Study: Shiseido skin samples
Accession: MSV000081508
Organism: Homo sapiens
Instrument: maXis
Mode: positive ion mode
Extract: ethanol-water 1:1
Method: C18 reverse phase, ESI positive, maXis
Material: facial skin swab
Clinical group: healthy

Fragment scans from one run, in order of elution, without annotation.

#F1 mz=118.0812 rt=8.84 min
94.8595 28
118.0840 999

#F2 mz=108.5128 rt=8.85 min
90.5083 999
100.0142 632

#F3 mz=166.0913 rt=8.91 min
107.0582 635
109.9943 212
124.0854 999
125.0839 941

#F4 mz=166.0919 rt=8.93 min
80.9458 385
110.0721 694
119.0126 443
120.0597 395
122.8547 96
122.9677 96
123.0764 540
124.0866 999
125.0828 668
139.0908 240
149.0719 347

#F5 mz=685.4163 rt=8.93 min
98.0938 926
115.0745 999
175.1347 864
177.1095 624
190.9047 666
206.9224 885
240.1146 593
258.8860 874
290.8205 916
317.9726 947
359.8143 978
376.8283 947
419.0359 739
441.2153 583
451.0212 677
456.7678 666
458.7417 822
519.4066 843
559.5126 635
561.5033 624
570.3033 687
665.4557 614

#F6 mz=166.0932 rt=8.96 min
80.9451 431
85.0460 365
95.0501 548
123.8952 91
124.0856 999
125.0801 741
126.0788 203

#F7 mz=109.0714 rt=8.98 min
99.5134 999

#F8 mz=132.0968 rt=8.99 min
86.0949 999
109.5127 594

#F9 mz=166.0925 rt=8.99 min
123.0529 565
124.0878 999
125.0838 529

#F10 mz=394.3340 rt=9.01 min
90.9812 840
153.0593 663
162.9048 999
168.8875 700
168.9704 653
189.0046 719
190.9041 514
235.7356 168
310.2220 551
322.2557 953
343.9566 168
349.8762 140
377.3414 887

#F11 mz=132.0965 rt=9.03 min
87.1028 129
100.9564 258
115.9633 136
117.9595 195
120.0260 288
132.0999 999

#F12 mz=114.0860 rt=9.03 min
113.0675 147
113.0955 87
114.0911 999

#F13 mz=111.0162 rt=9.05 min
99.5105 999
100.5082 209
108.5166 290
109.5144 498

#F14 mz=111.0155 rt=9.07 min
109.0167 999

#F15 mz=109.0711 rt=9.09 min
88.0026 999

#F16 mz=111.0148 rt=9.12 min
97.9549 893
98.8973 999
100.0761 213

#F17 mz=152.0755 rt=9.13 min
135.1067 999

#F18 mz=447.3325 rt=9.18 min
135.0066 481
161.1136 329
208.9853 999
216.9296 493
261.1097 658
266.1970 607
291.3142 228
292.1523 265
428.3288 696
436.9483 228

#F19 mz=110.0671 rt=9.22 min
84.9902 46
98.9598 214
110.0689 999

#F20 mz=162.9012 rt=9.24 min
101.9621 999
105.0388 217
121.0750 759

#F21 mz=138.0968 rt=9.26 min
122.0600 999
130.9535 850

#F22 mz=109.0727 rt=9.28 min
92.9159 21
109.0755 999

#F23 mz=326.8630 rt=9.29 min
158.9649 999
203.1223 161
261.8981 174
286.8942 201
325.2538 182

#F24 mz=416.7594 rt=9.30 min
80.9476 999
83.0685 169
120.9940 543
152.0938 368
190.8961 462
207.1515 75
344.2322 94
359.3349 455
415.0717 406

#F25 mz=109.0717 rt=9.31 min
108.5143 188
109.0759 999

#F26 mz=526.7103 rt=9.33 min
118.9719 253
173.1512 160
188.9064 166
190.9007 999
191.9070 260
192.8991 217
208.9117 468
213.0394 66
270.1121 290
291.8252 193
295.0477 142
310.8213 226
324.0434 202
326.8040 157
342.7915 181
359.2267 220
448.7516 432
471.3611 266
488.8613 154
512.1033 151
524.2751 106
525.2087 130

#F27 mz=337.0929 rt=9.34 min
133.0679 990
152.1002 552
200.8824 580
234.1714 999
299.2370 200

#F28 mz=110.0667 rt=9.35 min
100.0121 267
110.0687 999

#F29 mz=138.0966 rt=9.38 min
93.0407 58
97.0719 259
122.0602 268
134.9776 277
138.1004 999

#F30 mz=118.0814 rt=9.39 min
118.0202 130
118.0854 999

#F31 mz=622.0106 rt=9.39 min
80.9487 547
133.0864 417
190.9075 794
202.0919 513
229.9361 424
241.9487 766
245.9374 493
267.9394 459
273.9330 438
285.9495 472
290.9204 732
312.9518 999
317.1378 479
320.9799 390
333.9518 465
340.9186 417
344.7675 397
384.7704 643
391.9662 411
413.9807 479
457.0928 445
520.0227 575

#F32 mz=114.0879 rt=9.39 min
113.0715 236
114.0704 394
114.0894 999

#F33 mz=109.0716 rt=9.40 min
99.5109 999

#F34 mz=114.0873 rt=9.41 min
114.0914 999
114.1249 161

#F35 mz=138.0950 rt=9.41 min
113.8166 999

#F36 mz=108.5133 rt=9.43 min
99.5136 999
108.5163 221

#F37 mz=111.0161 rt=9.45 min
109.0189 999

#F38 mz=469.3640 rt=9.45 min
138.9059 420
154.0847 347
176.0665 347
206.9197 279
281.9994 129
287.1686 999
304.9673 214
363.7856 184
380.1743 210
412.9308 77
467.4057 274

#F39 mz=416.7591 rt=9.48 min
80.9458 794
82.9448 758
137.9494 92
148.0522 400
158.9636 338
186.8840 276
190.9032 999
191.0875 482
194.1253 97
208.0489 92
219.0196 338
243.8830 154
245.0440 492
247.1125 343
248.8551 307
249.8562 282
337.0437 338
346.9602 312
348.3072 92
414.2852 292
415.1748 364
415.2253 236

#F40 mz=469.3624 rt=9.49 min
101.0549 388
154.0839 281
158.9570 235
176.9672 293
195.1236 157
206.8967 219
228.0642 301
268.7905 202
284.8103 999
287.1725 462
300.8383 182
302.8606 330
304.0898 240
319.9074 339
336.8105 681
353.7975 235
409.1935 198
420.7858 363
425.3339 235
463.7455 132
467.2332 273
467.3608 273

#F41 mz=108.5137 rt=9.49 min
79.2620 999

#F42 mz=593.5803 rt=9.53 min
120.0186 128
164.9190 140
209.0900 118
242.7237 32
260.9792 158
283.2849 126
309.3253 142
310.3091 999
311.3128 360
320.8672 74
321.2248 118
327.3356 321
328.3331 118
356.8272 86
365.3227 88
370.7774 118
378.8471 104
430.7347 121
456.9936 165
459.0801 67
469.3888 95
479.2710 102

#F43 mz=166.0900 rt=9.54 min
84.0398 308
106.9217 76
124.0872 999
125.0902 287
133.0391 76

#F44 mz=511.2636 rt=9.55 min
142.9372 999
144.9325 79
160.9457 84
190.9001 65
269.1317 143
286.8963 119
340.8881 95
344.0031 100
371.2120 95
396.8210 67
469.3834 237
470.3673 209
470.6573 49
486.9885 157
509.5823 54

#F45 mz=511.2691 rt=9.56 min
142.9363 999
143.0150 41
160.9453 192
175.0345 135
184.2152 101
185.9398 119
231.9694 63
235.0332 124
282.2664 76
287.1784 60
291.9683 73
328.0804 84
369.9911 58
396.7652 64
404.7704 44
463.0045 77
469.3726 156
470.3892 72
470.9634 148
511.2751 165

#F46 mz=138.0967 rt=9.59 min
80.9469 723
97.0771 999

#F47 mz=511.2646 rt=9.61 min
142.9377 999
143.9369 40
144.9665 31
174.9317 37
206.8761 37
233.1887 37
282.2856 34
284.9012 35
329.8153 41
469.3815 129
470.3760 70
509.0146 35

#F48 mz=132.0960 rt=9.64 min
86.0957 163
97.0899 44
100.0092 94
118.9689 225
132.0992 999

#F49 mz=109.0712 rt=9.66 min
108.0543 151
109.0752 999
109.4619 40

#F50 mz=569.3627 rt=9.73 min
82.9439 233
142.9387 211
164.9193 999
165.0369 159
166.0452 118
166.9105 426
176.9919 181
182.9262 229
200.8996 551
202.9485 344
233.9085 307
263.8543 170
283.2721 377
316.1551 270
345.1282 536
375.1650 178
404.8124 392
404.8795 370
408.8673 67
457.2435 370
457.4837 281
482.9407 214

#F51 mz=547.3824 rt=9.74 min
148.9456 141
172.9758 83
193.0130 398
194.0187 226
195.0302 66
210.0284 102
210.8909 73
226.9538 131
245.0645 81
297.2096 116
298.8729 116
305.1348 999
306.1408 131
323.1530 715
346.1669 207
346.8401 135
380.8651 178
382.7682 124
434.2391 131
462.0374 100
533.4337 137
545.3813 128

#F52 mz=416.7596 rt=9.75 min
80.9470 999
90.9711 572
99.1151 468
135.0022 370
188.9242 658
190.0944 306
208.9127 473
302.3481 104
354.9757 399
359.2468 404
382.3307 416
383.2926 75

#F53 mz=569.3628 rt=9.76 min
164.9228 641
182.9313 999
200.9002 488
262.8580 282
263.0239 702
283.2808 343
331.9810 549
345.1894 412
346.1622 381
354.1120 549
354.9772 519
363.1325 527
374.8788 557
375.8979 397
403.1679 328
444.1441 397
457.2537 465
459.2791 557
553.3632 465
567.0739 618
567.4185 527
567.5387 412

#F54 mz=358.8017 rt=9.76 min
168.8577 173
190.8977 999
191.8961 970
208.0753 826
208.9090 480
222.9737 548
223.1023 442
223.1277 576
295.2252 874
305.0356 173
345.3054 173
357.1820 567
357.2148 721

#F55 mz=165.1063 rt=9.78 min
124.0924 999
125.0665 522
141.0800 91
148.0524 467

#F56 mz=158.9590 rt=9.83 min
90.9753 999

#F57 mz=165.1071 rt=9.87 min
98.9171 531
123.1014 620
124.0345 285
124.0868 999

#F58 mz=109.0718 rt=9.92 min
108.1038 200
109.0762 999

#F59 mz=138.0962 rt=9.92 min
98.0699 937
108.0714 999

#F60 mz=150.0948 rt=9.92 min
117.9727 999
133.0733 864
136.0973 884

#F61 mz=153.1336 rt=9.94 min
109.0719 361
111.0643 231
111.0801 423
113.1054 999
124.0894 192
135.0683 474

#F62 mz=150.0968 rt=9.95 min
110.0551 550
110.0816 550
116.9736 684
120.0794 644
133.0850 570
134.0678 999

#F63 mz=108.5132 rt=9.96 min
87.0041 999
88.0233 603
89.9612 544
90.9473 410
98.0127 935
98.9617 490
